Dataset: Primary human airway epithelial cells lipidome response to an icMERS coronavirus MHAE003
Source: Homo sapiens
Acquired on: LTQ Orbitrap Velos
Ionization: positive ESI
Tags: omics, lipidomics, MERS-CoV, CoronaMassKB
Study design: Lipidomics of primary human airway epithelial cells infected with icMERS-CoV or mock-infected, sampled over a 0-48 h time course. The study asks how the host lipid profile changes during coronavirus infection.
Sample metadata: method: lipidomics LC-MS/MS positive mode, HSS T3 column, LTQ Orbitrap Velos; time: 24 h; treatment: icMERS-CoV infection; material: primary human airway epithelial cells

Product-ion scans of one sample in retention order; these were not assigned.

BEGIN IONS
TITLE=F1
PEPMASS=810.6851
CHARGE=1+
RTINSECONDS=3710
751.5826 40
750.5759 3
627.5891 100
626.5822 12
605.5497 7
264.2689 8
207.9978 11
184.0732 80
146.9817 37
END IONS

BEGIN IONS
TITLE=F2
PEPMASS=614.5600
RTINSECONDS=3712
596.6271 48
595.6213 63
580.6307 16
579.6223 22
470.4855 21
469.4802 40
455.4657 10
442.4490 12
441.4504 19
428.4369 42
427.4333 85
426.4308 31
414.4233 10
413.4168 10
400.4045 37
399.4021 100
398.3989 43
382.4356 13
381.4285 57
380.4240 22
372.3732 18
371.3702 51
370.3673 27
356.3860 10
354.4013 19
353.3967 68
352.3918 32
326.3676 12
325.3663 37
324.3621 28
300.3192 11
296.3324 9
265.2713 29
264.2687 59
262.2527 12
252.2674 10
END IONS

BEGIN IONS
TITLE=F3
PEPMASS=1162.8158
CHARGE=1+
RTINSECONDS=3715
1145.4425 25
1129.9088 10
1128.4598 12
1104.1466 26
1102.9493 10
1087.0609 17
1051.3899 15
1050.2144 10
1001.1971 47
999.9573 23
982.7631 13
982.0184 9
876.4720 11
839.1932 21
837.9418 12
786.9413 11
773.0170 11
676.8891 61
676.1639 37
675.1183 100
658.9568 32
657.8686 24
656.8092 42
645.9913 24
640.8872 8
637.8511 7
612.2225 11
606.4099 10
601.7520 19
588.0099 6
576.6726 16
560.8550 8
509.5399 19
459.5382 13
452.2303 10
268.2864 11
END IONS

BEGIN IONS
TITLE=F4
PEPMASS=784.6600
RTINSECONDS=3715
395.3428 18
394.3394 26
393.3363 13
391.2802 5
184.0732 100
END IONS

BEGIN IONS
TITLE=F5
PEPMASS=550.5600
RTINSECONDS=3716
533.7137 100
532.7871 50
531.9951 9
522.7869 4
515.7678 6
514.9455 6
495.5323 5
494.7973 8
493.7696 3
492.7191 3
END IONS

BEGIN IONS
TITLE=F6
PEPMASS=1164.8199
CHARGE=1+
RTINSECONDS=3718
1147.4673 100
1133.2448 32
1132.0701 16
1120.3910 19
1118.5062 14
1107.2416 21
1105.2178 39
1102.9487 23
1053.0968 27
1052.2407 13
1035.4731 16
982.3258 21
978.3553 19
938.1376 22
917.7141 14
894.2147 19
889.5938 14
878.2086 16
853.9569 14
841.0669 60
789.8718 16
779.1787 37
735.7415 21
709.9908 32
702.9714 17
678.8995 25
674.6268 18
657.9637 15
598.5487 18
582.4081 26
576.3412 29
569.7034 25
554.5161 34
504.5710 29
454.0145 18
311.6707 12
END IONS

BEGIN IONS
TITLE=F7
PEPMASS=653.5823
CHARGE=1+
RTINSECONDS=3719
636.7457 9
635.8509 100
635.0074 16
617.8285 8
598.3859 4
597.6310 93
595.8162 5
590.8672 3
541.6138 7
297.3723 15
END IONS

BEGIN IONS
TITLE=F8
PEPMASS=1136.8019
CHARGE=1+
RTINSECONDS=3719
1120.1239 15
1119.1820 49
1084.7726 10
1078.8778 5
1076.9816 8
1038.8231 16
1025.0632 7
1007.1650 8
995.4503 7
975.1543 52
974.4486 8
973.7639 20
957.2366 11
946.9720 7
813.0725 22
812.1364 8
811.0281 5
795.0278 8
759.0076 5
750.6396 6
683.8700 10
662.7986 8
650.8015 100
649.8503 85
648.9321 23
639.8456 10
635.0121 5
634.0717 8
632.8145 86
631.9224 76
630.8101 18
614.5172 5
531.5889 7
524.4446 8
335.1655 5
282.2878 5
END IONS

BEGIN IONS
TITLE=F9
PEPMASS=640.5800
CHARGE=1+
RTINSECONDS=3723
622.6075 51
621.6349 6
604.6021 4
584.4263 10
580.6085 3
524.5377 4
510.5236 7
496.5087 5
482.4935 5
468.4768 6
454.4613 5
426.4258 3
412.4149 17
356.3814 6
356.3563 6
353.3976 3
352.3938 5
312.2979 10
311.2945 12
300.3260 5
296.3312 16
292.2999 84
284.2935 18
283.2625 13
268.2711 3
266.2841 14
264.2684 100
262.2546 4
109.1009 4
97.1015 5
95.0855 5
END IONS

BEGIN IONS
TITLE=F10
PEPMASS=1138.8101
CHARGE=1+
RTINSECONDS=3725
1135.3639 7
1121.3662 100
1111.3827 21
1082.2241 34
1081.2872 7
1080.2983 24
1079.4806 18
1077.2140 11
1053.3676 22
1028.1365 9
1027.2332 22
1026.2920 24
1023.9091 33
1019.2876 27
977.1976 7
966.5364 7
947.3655 10
941.1818 13
903.3224 16
883.9045 16
872.7668 8
841.9436 16
830.1992 12
802.7889 10
655.8220 21
652.8385 24
637.1764 15
625.1730 9
550.5111 12
547.5767 21
534.7789 14
528.6381 18
449.5198 17
440.4316 12
393.2497 12
283.9405 15
END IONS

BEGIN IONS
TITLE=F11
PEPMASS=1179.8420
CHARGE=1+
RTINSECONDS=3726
1163.0287 100
1161.4806 20
1147.3912 13
1137.4716 17
1125.2662 17
1124.2120 28
1121.4181 49
1093.8812 13
1093.2010 16
1091.3708 13
1069.1835 26
1049.4004 21
1043.1375 17
988.7937 15
984.3964 23
975.0605 21
957.3413 16
953.2653 33
933.2795 13
912.3417 13
867.0262 24
838.6880 17
804.7656 61
745.1395 14
693.9495 29
659.9953 17
619.7460 14
606.8151 30
577.7552 13
576.6071 16
573.7046 16
569.6997 13
568.7128 15
554.8703 13
534.5902 14
283.2732 19
END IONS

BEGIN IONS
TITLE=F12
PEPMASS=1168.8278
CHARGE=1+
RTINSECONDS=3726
1154.3524 22
1151.2490 78
1137.3170 23
1125.6270 12
1118.9688 13
1110.1036 14
1109.3925 10
1088.7245 53
1057.2755 26
1046.2078 15
1020.9600 12
1007.1221 100
991.1837 11
963.1732 14
949.0559 12
941.0125 18
926.9021 13
882.7584 12
845.1146 20
843.1882 10
830.9152 19
805.1274 20
799.8671 17
798.6404 18
682.9622 24
664.9670 18
659.0654 22
633.2515 15
613.8928 17
608.7482 15
605.1634 12
594.6668 20
566.8124 36
452.6839 15
424.2554 14
311.3702 20
END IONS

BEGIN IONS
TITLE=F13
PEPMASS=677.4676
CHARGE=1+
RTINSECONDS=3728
621.6065 100
565.5469 11
END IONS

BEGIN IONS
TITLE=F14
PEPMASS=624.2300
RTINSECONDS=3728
606.6506 5
605.6428 11
369.1218 7
359.0283 5
355.0700 9
313.1136 5
299.0618 45
295.1030 30
285.0098 3
281.0511 21
239.0948 67
227.0219 6
225.0429 100
221.0842 100
209.0114 5
207.0311 3
167.0554 23
149.0449 57
END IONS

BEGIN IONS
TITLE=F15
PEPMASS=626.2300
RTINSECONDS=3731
608.5788 5
371.1190 21
370.1217 11
369.1218 11
361.0258 3
357.0663 7
356.0705 4
355.0658 4
315.1107 8
314.1154 6
313.1136 6
301.0585 26
300.2888 4
300.0616 12
299.0611 27
297.1002 39
296.1030 22
295.1028 50
283.0479 12
282.3134 3
282.0509 6
281.0504 19
241.0911 27
240.0953 20
239.0943 65
227.0386 30
226.0423 19
225.0426 72
223.0803 40
222.0848 25
221.0840 100
209.0110 3
167.0552 19
151.0411 9
150.0436 6
149.0447 53
END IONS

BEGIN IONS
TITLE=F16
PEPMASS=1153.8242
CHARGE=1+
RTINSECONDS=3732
1137.2673 100
1136.5470 22
1111.3951 30
1109.5831 29
1089.7211 70
1055.3093 53
1052.8857 20
997.1738 24
996.1332 40
956.2291 75
889.2474 63
872.4652 27
860.3575 32
811.2911 30
766.6991 16
744.6282 24
722.7046 52
719.7992 26
650.9584 26
640.6160 29
634.8466 17
606.5001 25
603.7935 28
587.5342 16
574.7712 48
568.6863 33
533.7020 37
520.3524 22
508.0669 18
505.5150 20
498.6928 36
495.2180 21
467.6861 26
313.1698 17
272.7002 35
239.2918 23
END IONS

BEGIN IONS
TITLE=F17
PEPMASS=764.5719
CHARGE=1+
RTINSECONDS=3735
320.3312 3
294.3151 17
292.2997 23
266.2841 49
255.2317 4
186.0775 14
185.0768 21
184.0732 100
109.1011 4
102.1281 11
100.1124 3
END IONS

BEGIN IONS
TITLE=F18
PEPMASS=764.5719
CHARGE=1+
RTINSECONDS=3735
747.9062 28
746.9698 94
746.0823 46
736.8817 10
733.8517 8
729.8807 23
729.0120 8
720.8357 13
719.9625 11
717.3086 11
708.8256 47
707.8610 25
707.0947 37
705.9576 12
704.9285 9
702.0697 10
677.8075 25
676.0634 9
666.9680 8
665.2261 14
640.9161 12
639.9445 8
623.8789 10
610.9165 8
605.9082 9
603.6497 14
579.8318 89
578.8364 14
577.7728 28
575.7393 12
508.9350 15
467.5008 25
255.3087 8
186.1059 17
185.0684 28
184.1436 100
END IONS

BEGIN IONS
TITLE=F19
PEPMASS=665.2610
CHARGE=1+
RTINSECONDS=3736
647.8274 61
646.8474 99
629.8165 13
628.8287 17
618.8444 16
617.8537 58
616.8819 6
609.5992 53
608.6059 100
607.7129 11
606.9484 5
553.5792 6
552.5093 10
551.4052 3
END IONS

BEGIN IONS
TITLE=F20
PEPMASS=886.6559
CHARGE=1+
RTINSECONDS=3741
870.0599 6
869.1360 38
868.0958 24
854.9235 10
854.2223 8
852.1069 3
851.1296 4
842.1565 3
830.9249 4
829.0165 5
827.9655 6
827.0243 7
826.3488 6
813.8551 5
810.4220 4
799.9033 7
775.0117 10
774.0563 13
773.3446 6
745.8286 7
740.9515 4
701.9371 35
692.8735 3
635.5817 6
631.7925 7
630.7607 4
618.2859 5
605.7216 4
599.3436 4
587.6145 3
529.7175 4
493.5266 8
413.3801 6
353.2693 6
246.1142 17
210.1981 100
END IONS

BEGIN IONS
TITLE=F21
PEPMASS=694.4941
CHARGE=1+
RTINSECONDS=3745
677.7874 11
676.9133 100
675.9111 30
659.9333 4
658.8301 5
638.7831 8
637.7031 9
636.8232 9
634.8726 7
538.7579 8
524.7061 3
321.3908 10
END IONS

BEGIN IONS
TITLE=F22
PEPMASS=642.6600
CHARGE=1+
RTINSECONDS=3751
624.6559 100
623.6537 23
608.6602 11
568.5944 13
554.5775 38
553.5736 17
540.5619 59
539.5598 31
526.5469 61
525.5433 38
512.5306 66
511.5275 46
498.5152 72
497.5122 49
484.4992 69
483.4968 63
482.4889 10
480.5434 9
470.4834 62
469.4799 59
468.4689 11
466.5258 15
465.5221 12
451.5062 13
438.4958 13
437.4901 13
424.4795 11
423.4762 13
301.3246 9
300.3226 29
299.3185 17
298.3380 36
297.3345 86
296.3312 67
243.2514 14
242.2474 12
END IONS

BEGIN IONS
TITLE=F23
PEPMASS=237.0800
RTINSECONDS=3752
195.0359 81
134.9785 10
116.9680 100
END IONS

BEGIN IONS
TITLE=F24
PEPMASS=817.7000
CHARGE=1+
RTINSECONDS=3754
799.9019 11
632.7722 6
186.0845 6
185.0766 25
184.1008 100
END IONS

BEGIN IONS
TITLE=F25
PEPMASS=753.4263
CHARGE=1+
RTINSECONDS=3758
735.8812 57
734.8597 28
717.9385 4
710.7302 47
709.7185 53
697.7450 33
696.8221 45
695.8169 10
693.9203 14
678.8757 3
655.8616 6
654.7560 9
641.7612 7
640.7288 4
636.9034 4
629.8701 58
628.8175 100
627.6717 4
626.7266 5
623.8083 3
613.7397 4
612.7809 13
607.9810 4
590.7468 4
584.6572 5
579.1025 6
551.8331 4
547.7166 5
473.5391 9
468.6863 6
459.3006 7
414.3985 5
393.3028 5
391.4061 24
390.4116 32
384.7049 6
END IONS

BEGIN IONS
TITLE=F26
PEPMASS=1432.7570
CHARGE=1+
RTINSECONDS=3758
1414.6183 42
1395.9686 74
1376.9447 43
1373.3444 37
1366.7090 16
1344.7946 73
1327.1676 50
1287.3112 61
1262.8524 21
1214.5436 17
1197.6683 34
1068.4521 36
991.9838 29
961.0116 77
953.8075 22
949.8502 23
947.0079 20
938.2816 64
925.1605 23
923.6870 37
858.9420 100
850.8976 25
842.1429 38
830.7494 27
818.6367 27
813.0492 37
797.0026 22
791.9624 84
729.6211 45
720.5865 25
711.6174 31
704.9935 27
682.7714 16
604.8154 51
527.3641 18
456.5429 41
END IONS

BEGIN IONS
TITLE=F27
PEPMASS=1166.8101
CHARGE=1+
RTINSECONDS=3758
1149.3320 100
1143.4624 23
1123.1556 23
1110.0066 20
1109.1611 13
1075.1908 16
1056.2263 10
1053.3612 7
1036.4419 8
1018.9990 13
1005.2415 10
1003.9875 14
991.5731 9
903.1794 8
897.1177 20
856.0331 10
833.0306 11
828.8934 12
828.0568 11
826.9645 23
816.9786 17
803.0505 11
788.8884 12
785.0433 9
741.1495 13
732.9081 9
692.1061 11
680.9844 6
589.7330 7
582.4933 9
581.6019 13
568.7367 12
560.4785 9
556.6332 24
555.5150 13
553.5143 9
END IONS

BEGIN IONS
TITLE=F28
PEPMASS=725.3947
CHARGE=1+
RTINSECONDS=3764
708.5747 100
707.3313 16
352.0493 7
340.1129 36
END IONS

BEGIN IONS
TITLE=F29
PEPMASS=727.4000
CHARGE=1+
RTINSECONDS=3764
711.5170 5
710.6243 100
709.7537 37
708.8414 12
670.8583 4
669.8005 5
527.7961 3
342.2513 13
341.0814 3
340.2421 12
334.3542 8
END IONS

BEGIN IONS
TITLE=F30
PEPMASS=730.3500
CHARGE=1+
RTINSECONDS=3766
712.7384 24
711.7708 10
612.7864 4
392.4301 100
391.4148 15
390.3696 12
365.4045 3
364.3633 17
340.4062 4
END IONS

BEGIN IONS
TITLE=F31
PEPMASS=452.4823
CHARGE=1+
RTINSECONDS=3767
434.5914 100
END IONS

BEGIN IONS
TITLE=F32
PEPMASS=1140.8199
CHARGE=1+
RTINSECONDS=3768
1124.2772 39
1123.2841 100
1117.5029 15
1097.8734 22
1095.4087 19
1081.5013 40
1029.2886 45
1028.2943 27
997.3774 25
985.2924 23
979.8386 16
940.8712 23
875.0355 20
872.9886 16
849.1348 16
841.1460 17
782.9475 46
703.2532 17
664.4022 28
656.2544 20
613.0326 15
602.5669 23
584.8647 20
579.6838 28
569.5276 20
566.5491 17
564.5149 44
563.5429 16
556.3771 33
554.5348 30
553.0211 20
538.6046 17
537.3203 22
536.6763 18
509.6915 30
288.2656 20
END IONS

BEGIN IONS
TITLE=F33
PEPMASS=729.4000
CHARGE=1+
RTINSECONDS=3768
712.6622 12
711.9160 45
711.0220 31
669.6992 5
612.9070 8
597.9287 8
391.4254 36
390.4063 100
364.4175 18
342.2200 6
END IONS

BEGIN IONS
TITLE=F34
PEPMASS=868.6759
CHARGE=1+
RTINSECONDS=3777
851.1150 13
850.0627 5
809.9509 8
809.0464 7
781.9076 8
756.9674 5
683.8538 61
661.8883 9
643.8552 4
184.9482 5
184.1329 100
END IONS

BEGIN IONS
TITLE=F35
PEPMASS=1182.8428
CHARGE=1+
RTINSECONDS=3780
1165.4900 67
1163.7933 43
1155.0912 35
1153.1681 18
1139.9712 18
1125.6205 17
1123.9551 14
1101.2911 39
1083.4906 17
1060.4500 22
1052.3549 25
1051.2943 34
1021.1978 92
1017.9594 17
958.1732 29
935.3270 16
930.0447 22
859.1334 36
848.2758 15
844.8568 16
778.8184 16
698.0338 23
697.0089 100
696.0452 45
695.0201 15
678.9279 28
633.6466 30
624.9569 35
622.7563 20
602.7235 38
595.7977 25
593.0476 18
485.8026 21
456.6537 22
357.0059 26
263.7872 30
END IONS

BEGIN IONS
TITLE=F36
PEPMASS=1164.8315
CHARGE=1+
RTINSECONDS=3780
1147.1647 32
1144.5885 8
1114.5212 5
1109.2443 37
1106.3582 5
1092.8302 5
1091.5343 5
1053.2634 5
1024.3762 7
1013.1897 5
1007.4609 7
1003.9939 7
1003.1456 100
1001.1359 7
975.0808 5
899.0704 11
895.9049 9
841.2087 7
811.2037 5
797.1268 5
768.1188 5
678.9393 81
664.6271 5
660.9404 19
658.9482 9
654.9857 5
642.7938 6
642.0082 12
641.1365 10
639.5162 11
604.6299 9
603.6385 10
576.7194 4
554.8030 5
536.7045 5
410.8032 6
END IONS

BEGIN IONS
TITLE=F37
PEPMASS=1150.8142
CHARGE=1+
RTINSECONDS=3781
1133.2816 46
1121.1379 7
1120.2294 7
1115.2933 5
1093.8282 5
1091.0874 19
1088.2948 6
1043.0975 9
1039.2306 18
1016.2164 5
995.2299 6
989.1035 5
977.0712 5
916.0468 6
868.9193 5
743.6207 5
664.9443 16
663.9037 17
644.8173 6
606.1720 13
593.7798 5
577.8431 7
574.6530 5
568.8231 5
564.6052 15
548.5692 100
547.4894 4
522.5190 10
521.4573 6
520.4804 6
519.6016 9
508.6812 5
494.3503 8
488.4762 12
378.3459 4
308.6740 5
END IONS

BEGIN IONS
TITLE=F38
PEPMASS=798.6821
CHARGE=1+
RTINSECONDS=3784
780.9275 47
780.0581 6
762.8977 3
740.8772 4
739.8938 22
739.0785 10
674.9697 6
658.5839 3
657.7756 100
636.9427 5
618.8304 8
459.4709 10
340.2687 4
309.3523 14
184.0731 65
END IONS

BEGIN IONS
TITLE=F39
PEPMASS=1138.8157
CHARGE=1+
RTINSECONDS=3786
1136.5171 12
1120.7570 92
1107.3004 100
1093.1569 11
1089.2766 55
1080.7343 29
1077.2889 28
1067.0709 19
1065.2676 49
1061.0836 14
1052.5018 17
1049.0327 32
1041.2324 23
1027.0957 14
1018.9987 48
983.1741 23
960.4125 27
923.5552 56
908.7562 25
906.8521 11
903.3176 14
871.9795 21
851.5878 11
811.0364 32
803.0159 35
785.8837 22
728.7106 26
706.2872 60
653.0610 30
651.8420 28
650.7863 35
601.7819 15
552.6346 26
535.4562 36
534.4304 14
325.3014 13
END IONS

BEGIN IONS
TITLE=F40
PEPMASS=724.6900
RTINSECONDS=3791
707.8068 13
706.8928 54
706.0082 19
689.9247 9
688.8933 4
682.6736 4
681.6404 18
680.3151 4
679.5957 100
678.0051 3
668.7599 8
667.7853 7
666.8882 27
661.9580 4
623.4004 11
600.6953 4
538.5920 6
508.7598 5
390.4286 5
364.4061 6
END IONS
